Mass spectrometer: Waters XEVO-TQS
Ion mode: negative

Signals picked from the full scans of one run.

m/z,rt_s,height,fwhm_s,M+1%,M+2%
475.861,496,4.0e7,8,-,-
474.837,496,3.9e7,12,-,-
520.869,496,3.8e7,10,-,-
178.828,496,3.7e7,67,-,-
475.605,496,3.6e7,6,-,-
475.797,496,3.5e7,8,-,-
521.766,496,3.5e7,12,-,-
475.669,496,3.5e7,6,-,-
802.621,498,1.1e8,39,-,-
802.493,498,1.1e8,53,-,-
802.365,498,9.7e7,53,-,-
802.301,498,9.6e7,57,-,-
802.109,498,9.5e7,24,-,-
802.813,498,9.5e7,18,-,-
802.685,498,9.2e7,55,-,-
803.133,498,8.9e7,18,-,-
803.069,498,8.9e7,16,-,-
802.749,498,8.8e7,41,-,-
802.429,498,8.8e7,65,-,-
803.005,498,8.4e7,18,-,-
802.941,498,7.6e7,22,-,-
802.045,498,7.6e7,57,-,-
802.877,498,7.6e7,20,-,-
803.389,498,7.3e7,22,-,-
803.453,498,6.8e7,39,-,-
803.517,498,6.0e7,41,-,-
801.981,498,5.9e7,57,-,-
803.581,498,5.8e7,39,-,-
521.381,498,4.7e7,10,-,-
521.318,498,4.6e7,10,-,-
803.709,498,4.3e7,57,-,-
803.838,498,4.1e7,18,-,-
520.997,498,4.1e7,10,-,-
178.700,498,3.9e7,67,-,-
521.574,498,3.7e7,6,-,-
178.636,498,3.7e7,61,-,-
834.182,498,3.5e7,20,-,-
834.694,498,3.5e7,16,-,-
179.148,498,3.5e7,59,-,-
178.764,498,3.5e7,67,-,-
834.310,498,3.4e7,18,-,-
835.078,498,3.4e7,16,-,-
834.246,498,3.3e7,24,-,-
834.630,498,3.2e7,27,-,-
831.109,500,1.0e8,37,-,-
802.173,500,9.6e7,41,-,-
802.557,500,9.4e7,55,-,-
742.444,500,8.6e7,29,-,-
742.572,500,8.1e7,27,-,-
742.316,500,7.8e7,29,-,-
803.261,500,7.8e7,20,-,-
803.197,500,7.6e7,22,-,-
742.124,500,7.6e7,31,-,-
742.252,500,7.3e7,31,-,-
742.188,500,7.2e7,31,-,-
742.764,500,6.7e7,24,-,-
742.060,500,6.7e7,24,-,-
743.020,500,6.6e7,20,-,-
743.212,500,6.2e7,20,-,-
804.030,500,5.8e7,39,-,-
804.222,500,5.4e7,39,-,-
743.404,500,5.1e7,20,-,-
803.646,500,4.9e7,39,-,-
803.773,500,4.5e7,39,-,-
803.966,500,4.3e7,43,-,-
803.902,500,4.1e7,41,-,-
743.532,500,4.0e7,29,-,-
156.031,500,3.6e7,61,-,-
834.374,500,3.6e7,22,-,-
155.583,500,3.3e7,63,-,-
830.213,502,1.2e8,37,-,-
830.085,502,1.1e8,37,-,-
802.237,502,1.0e8,57,-,-
831.301,502,9.3e7,37,-,-
830.981,502,8.1e7,37,-,-
742.636,502,8.1e7,27,-,-
742.508,502,8.1e7,31,-,-
743.148,502,7.2e7,16,-,-
803.325,502,7.0e7,41,-,-
828.292,502,6.9e7,18,-,-
742.700,502,6.9e7,29,-,-
828.420,502,6.7e7,20,-,-
828.485,502,6.6e7,18,-,-
829.125,502,6.5e7,14,-,-
828.164,502,6.4e7,16,-,-
828.612,502,6.4e7,18,-,-
742.828,502,6.3e7,27,-,-
804.094,502,6.1e7,39,-,-
743.276,502,6.0e7,18,-,-
828.548,502,6.0e7,20,-,-
828.228,502,5.9e7,22,-,-
829.061,502,5.8e7,14,-,-
828.741,502,5.8e7,20,-,-
828.933,502,5.8e7,14,-,-
828.997,502,5.4e7,16,-,-
828.100,502,5.3e7,18,-,-
743.340,502,5.2e7,20,-,-
743.468,502,4.8e7,22,-,-
828.869,502,4.8e7,18,-,-
741.932,502,4.8e7,22,-,-
